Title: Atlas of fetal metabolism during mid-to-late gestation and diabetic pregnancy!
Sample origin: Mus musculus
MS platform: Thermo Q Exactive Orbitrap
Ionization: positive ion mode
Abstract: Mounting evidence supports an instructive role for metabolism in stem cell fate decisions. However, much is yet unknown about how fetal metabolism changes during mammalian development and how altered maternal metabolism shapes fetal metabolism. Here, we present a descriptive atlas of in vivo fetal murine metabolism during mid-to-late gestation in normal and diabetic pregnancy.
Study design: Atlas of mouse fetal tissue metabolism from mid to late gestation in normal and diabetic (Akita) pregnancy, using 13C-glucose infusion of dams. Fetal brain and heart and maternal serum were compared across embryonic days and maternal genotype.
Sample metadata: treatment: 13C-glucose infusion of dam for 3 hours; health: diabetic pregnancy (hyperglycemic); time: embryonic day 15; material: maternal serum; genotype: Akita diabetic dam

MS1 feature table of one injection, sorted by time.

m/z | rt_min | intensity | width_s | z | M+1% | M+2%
121.0361 | 4.70 | 1.3e5 | 28 | - | - | -
121.0563 | 4.70 | 1.1e5 | 13 | - | - | -
85.0280 | 4.70 | 1.1e5 | 22 | - | - | -
145.0490 | 4.70 | 5.8e4 | 29 | - | - | -
235.0796 | 4.70 | 4.8e4 | 132 | - | - | -
306.1647 | 4.70 | 3.8e4 | 38 | - | - | -
321.2007 | 4.70 | 3.3e4 | 22 | - | - | -
219.0965 | 4.70 | 3.2e4 | 38 | - | - | -
321.0405 | 4.70 | 2.4e4 | 25 | - | - | -
115.1229 | 4.70 | 2.0e4 | 63 | - | - | -
213.1590 | 4.70 | 2.0e4 | 107 | - | - | -
189.1221 | 4.70 | 1.4e4 | 13 | - | - | -
86.0755 | 4.70 | 1.3e4 | 16 | - | - | -
122.0689 | 4.76 | 2.0e5 | 35 | - | - | -
118.0825 | 4.76 | 1.9e5 | 37 | - | - | -
102.0663 | 4.76 | 1.5e5 | 38 | - | - | -
204.1094 | 4.76 | 1.5e5 | 35 | - | - | -
204.0944 | 4.76 | 1.5e5 | 28 | - | - | -
204.0833 | 4.76 | 1.2e5 | 19 | - | - | -
132.0812 | 4.76 | 9.8e4 | 25 | - | - | -
302.1198 | 4.76 | 3.6e4 | 28 | - | - | -
176.1388 | 4.76 | 3.1e4 | 25 | - | - | -
241.0784 | 4.76 | 2.9e4 | 28 | - | - | -
74.0605 | 4.76 | 2.3e4 | 120 | - | - | -
334.0917 | 4.76 | 2.1e4 | 38 | - | - | -
251.0535 | 4.76 | 1.9e4 | 41 | - | - | -
769.2494 | 4.76 | 1.8e4 | 31 | - | - | -
83.0607 | 4.76 | 1.6e4 | 22 | - | - | -
110.0713 | 4.76 | 1.4e4 | 31 | - | - | -
118.0515 | 4.81 | 3.3e5 | 19 | 1 | 6 | -
202.1180 | 4.81 | 3.1e5 | 37 | - | - | -
118.0736 | 4.81 | 3.1e5 | 22 | 1 | 7 | 12
119.0832 | 4.81 | 1.3e5 | 16 | - | - | -
121.1064 | 4.81 | 1.1e5 | 38 | - | - | -
121.0586 | 4.81 | 1.0e5 | 22 | - | - | -
118.0950 | 4.81 | 7.9e4 | 34 | - | - | -
150.0081 | 4.81 | 7.2e4 | 19 | - | - | -
150.0398 | 4.81 | 6.7e4 | 22 | - | - | -
172.0395 | 4.81 | 5.6e4 | 16 | - | - | -
235.1642 | 4.81 | 4.6e4 | 22 | - | - | -
319.0533 | 4.81 | 3.1e4 | 25 | - | - | -
231.1441 | 4.81 | 2.7e4 | 16 | - | - | -
233.1124 | 4.81 | 2.5e4 | 25 | - | - | -
354.2835 | 4.81 | 2.0e4 | 31 | - | - | -
83.0292 | 4.81 | 2.0e4 | 31 | - | - | -
452.3202 | 4.81 | 1.8e4 | 25 | - | - | -
143.1062 | 4.81 | 1.3e4 | 25 | - | - | -
118.1017 | 4.86 | 2.8e5 | 22 | 1 | 9 | -
204.1346 | 4.86 | 2.2e5 | 35 | - | - | -
132.1057 | 4.86 | 1.4e5 | 56 | - | - | -
121.0756 | 4.86 | 1.3e5 | 35 | - | - | -
118.0682 | 4.86 | 1.3e5 | 25 | - | - | -
164.0912 | 4.86 | 8.3e4 | 37 | - | - | -
227.0418 | 4.86 | 5.2e4 | 25 | - | - | -
252.1795 | 4.86 | 3.6e4 | 37 | - | - | -
121.0897 | 4.86 | 3.4e4 | 28 | - | - | -
733.2524 | 4.86 | 3.3e4 | 22 | - | - | -
107.9668 | 4.86 | 3.0e4 | 22 | - | - | -
211.1434 | 4.86 | 2.2e4 | 35 | - | - | -
184.0627 | 4.86 | 2.0e4 | 37 | - | - | -
280.1379 | 4.91 | 2.7e5 | 37 | - | - | -
118.0917 | 4.91 | 1.3e5 | 34 | - | - | -
133.1331 | 4.91 | 1.2e5 | 25 | - | - | -
118.1035 | 4.91 | 1.1e5 | 28 | - | - | -
121.0567 | 4.91 | 1.0e5 | 19 | - | - | -
150.0635 | 4.91 | 8.5e4 | 31 | - | - | -
121.0765 | 4.91 | 7.4e4 | 28 | - | - | -
286.1580 | 4.91 | 6.0e4 | 34 | - | - | -
262.1276 | 4.91 | 5.3e4 | 43 | - | - | -
318.1898 | 4.91 | 3.9e4 | 34 | - | - | -
745.2723 | 4.91 | 3.2e4 | 31 | - | - | -
416.0264 | 4.91 | 3.1e4 | 34 | - | - | -
319.1139 | 4.91 | 3.0e4 | 34 | - | - | -
101.0711 | 4.91 | 2.9e4 | 188 | - | - | -
152.0701 | 4.91 | 2.7e4 | 41 | - | - | -
316.1742 | 4.91 | 1.8e4 | 19 | - | - | -
211.0681 | 4.96 | 2.8e5 | 28 | 1 | 18 | -
119.0832 | 4.96 | 1.8e5 | 15 | - | - | -
320.1802 | 4.96 | 1.7e5 | 34 | 1 | 22 | -
150.1060 | 4.96 | 1.1e5 | 19 | - | - | -
176.1276 | 4.96 | 4.1e4 | 49 | - | - | -
206.0935 | 4.96 | 4.0e4 | 19 | - | - | -
106.0863 | 4.96 | 3.4e4 | 125 | - | - | -
150.0324 | 4.96 | 3.3e4 | 28 | - | - | -
102.0915 | 4.96 | 2.9e4 | 28 | - | - | -
195.1217 | 4.96 | 2.7e4 | 47 | - | - | -
190.0818 | 4.96 | 2.5e4 | 47 | - | - | -
155.0445 | 4.96 | 2.3e4 | 31 | - | - | -
174.1483 | 4.96 | 2.0e4 | 28 | - | - | -
243.0521 | 5.01 | 3.5e5 | 19 | 1 | 12 | -
820.2634 | 5.01 | 2.5e5 | 19 | 1 | 53 | 18
765.2245 | 5.01 | 2.4e5 | 25 | 1 | 49 | 12
150.0771 | 5.01 | 1.4e5 | 25 | - | - | -
431.1670 | 5.01 | 1.4e5 | 12 | - | - | -
205.0858 | 5.01 | 1.0e5 | 15 | - | - | -
134.1575 | 5.01 | 9.8e4 | 40 | - | - | -
150.0515 | 5.01 | 9.4e4 | 34 | - | - | -
249.0600 | 5.01 | 7.5e4 | 15 | - | - | -
118.0759 | 5.01 | 6.9e4 | 19 | - | - | -
375.2009 | 5.01 | 6.5e4 | 22 | - | - | -
118.0931 | 5.01 | 6.3e4 | 34 | - | - | -
354.1468 | 5.01 | 5.5e4 | 15 | - | - | -
308.1590 | 5.01 | 5.4e4 | 22 | - | - | -
150.0481 | 5.01 | 4.1e4 | 25 | - | - | -
127.0725 | 5.01 | 3.9e4 | 22 | - | - | -
102.0550 | 5.01 | 3.0e4 | 37 | - | - | -
194.0218 | 5.01 | 2.8e4 | 19 | - | - | -
187.1073 | 5.01 | 2.4e4 | 44 | - | - | -
393.1752 | 5.07 | 1.9e5 | 19 | 1 | 18 | -
104.0529 | 5.07 | 1.8e5 | 31 | - | - | -
134.0993 | 5.07 | 1.3e5 | 15 | - | - | -
204.0469 | 5.07 | 9.8e4 | 28 | - | - | -
151.0574 | 5.07 | 9.6e4 | 34 | - | - | -
130.0495 | 5.07 | 9.3e4 | 40 | - | - | -
338.1364 | 5.07 | 9.1e4 | 28 | - | - | -
205.1062 | 5.07 | 7.9e4 | 22 | - | - | -
188.1384 | 5.07 | 4.7e4 | 31 | - | - | -
151.0547 | 5.07 | 4.6e4 | 31 | - | - | -
278.1699 | 5.07 | 3.6e4 | 21 | - | - | -
174.1231 | 5.07 | 2.5e4 | 28 | - | - | -
304.2468 | 5.07 | 2.2e4 | 22 | - | - | -
118.1210 | 5.12 | 2.8e5 | 19 | - | - | -
144.0803 | 5.12 | 2.1e5 | 34 | 1 | 13 | -
134.0758 | 5.12 | 1.7e5 | 12 | - | - | -
159.0911 | 5.12 | 1.6e5 | 34 | - | - | -
150.0096 | 5.12 | 1.5e5 | 18 | - | - | -
205.0196 | 5.12 | 1.2e5 | 21 | - | - | -
134.1115 | 5.12 | 1.1e5 | 24 | - | - | -
150.0643 | 5.12 | 8.7e4 | 22 | - | - | -
98.0966 | 5.12 | 6.0e4 | 34 | - | - | -
443.2271 | 5.12 | 5.3e4 | 27 | - | - | -
367.1487 | 5.12 | 4.8e4 | 34 | - | - | -
404.9836 | 5.12 | 4.6e4 | 52 | - | - | -
188.0410 | 5.12 | 4.1e4 | 27 | - | - | -
388.1884 | 5.12 | 4.0e4 | 37 | - | - | -
188.0034 | 5.12 | 3.9e4 | 21 | - | - | -
182.0806 | 5.12 | 3.0e4 | 15 | - | - | -
142.0647 | 5.12 | 2.4e4 | 21 | - | - | -
171.0759 | 5.12 | 2.1e4 | 25 | - | - | -
361.1448 | 5.17 | 1.6e5 | 37 | 1 | 16 | -
134.1333 | 5.17 | 1.5e5 | 25 | - | - | -
134.1216 | 5.17 | 1.2e5 | 31 | - | - | -
170.0595 | 5.17 | 1.2e5 | 31 | - | - | -
132.0649 | 5.17 | 1.0e5 | 21 | - | - | -
172.0598 | 5.17 | 6.7e4 | 25 | - | - | -
301.0101 | 5.17 | 5.2e4 | 52 | - | - | -
134.1240 | 5.17 | 5.1e4 | 24 | - | - | -
150.0828 | 5.17 | 4.5e4 | 15 | - | - | -
75.1335 | 5.17 | 3.9e4 | 43 | - | - | -
251.1955 | 5.17 | 3.1e4 | 18 | - | - | -
538.0937 | 5.17 | 2.9e4 | 55 | - | - | -
427.1223 | 5.17 | 2.8e4 | 15 | - | - | -
134.1259 | 5.17 | 2.6e4 | 18 | - | - | -
426.1853 | 5.17 | 2.2e4 | 15 | - | - | -
342.2012 | 5.17 | 2.2e4 | 22 | - | - | -
116.1070 | 5.22 | 3.4e5 | 31 | 1 | 8 | -
119.0160 | 5.22 | 1.2e5 | 27 | - | - | -
218.1127 | 5.22 | 1.1e5 | 27 | - | - | -
118.0653 | 5.22 | 1.0e5 | 40 | - | - | -
136.0422 | 5.22 | 1.0e5 | 24 | - | - | -
509.1139 | 5.22 | 8.7e4 | 21 | - | - | -
132.0803 | 5.22 | 7.9e4 | 49 | - | - | -
213.1224 | 5.22 | 5.9e4 | 71 | - | - | -
154.1069 | 5.22 | 4.9e4 | 21 | - | - | -
436.1174 | 5.22 | 4.5e4 | 24 | - | - | -
543.2329 | 5.22 | 4.4e4 | 12 | - | - | -
616.2259 | 5.22 | 4.3e4 | 27 | - | - | -
130.0643 | 5.22 | 4.1e4 | 27 | - | - | -
173.1279 | 5.22 | 4.0e4 | 68 | - | - | -
178.1067 | 5.22 | 3.8e4 | 30 | - | - | -
160.0752 | 5.22 | 2.8e4 | 21 | - | - | -
351.1648 | 5.22 | 2.6e4 | 21 | - | - | -
188.0525 | 5.22 | 2.5e4 | 12 | - | - | -
117.0564 | 5.22 | 2.4e4 | 15 | - | - | -
838.2002 | 5.27 | 2.9e5 | 43 | 1 | 48 | 14
261.0835 | 5.27 | 2.6e5 | 24 | - | - | -
137.0804 | 5.27 | 1.8e5 | 24 | - | - | -
315.1570 | 5.27 | 1.7e5 | 46 | 1 | 13 | -
445.0591 | 5.27 | 1.4e5 | 40 | - | - | -
134.1589 | 5.27 | 1.4e5 | 27 | - | - | -
483.1175 | 5.27 | 1.4e5 | 21 | - | - | -
129.0656 | 5.27 | 1.3e5 | 30 | - | - | -
201.0863 | 5.27 | 1.1e5 | 27 | - | - | -
114.0549 | 5.27 | 1.1e5 | 27 | - | - | -
201.0196 | 5.27 | 1.0e5 | 24 | - | - | -
205.1750 | 5.27 | 8.9e4 | 37 | - | - | -
410.1221 | 5.27 | 7.6e4 | 18 | - | - | -
206.0940 | 5.27 | 7.4e4 | 24 | - | - | -
135.1143 | 5.27 | 6.2e4 | 27 | - | - | -
428.0791 | 5.27 | 5.1e4 | 12 | - | - | -
674.2109 | 5.27 | 5.0e4 | 58 | 1 | 61 | -
336.0861 | 5.27 | 5.0e4 | 15 | - | - | -
237.0859 | 5.27 | 4.4e4 | 37 | - | - | -
382.0912 | 5.27 | 4.2e4 | 18 | - | - | -
188.0608 | 5.27 | 3.9e4 | 24 | - | - | -
329.0941 | 5.27 | 3.9e4 | 31 | - | - | -
605.1846 | 5.27 | 3.9e4 | 18 | - | - | -
143.0723 | 5.27 | 3.9e4 | 27 | - | - | -
461.0330 | 5.27 | 3.4e4 | 34 | - | - | -
854.1740 | 5.27 | 3.2e4 | 31 | - | - | -
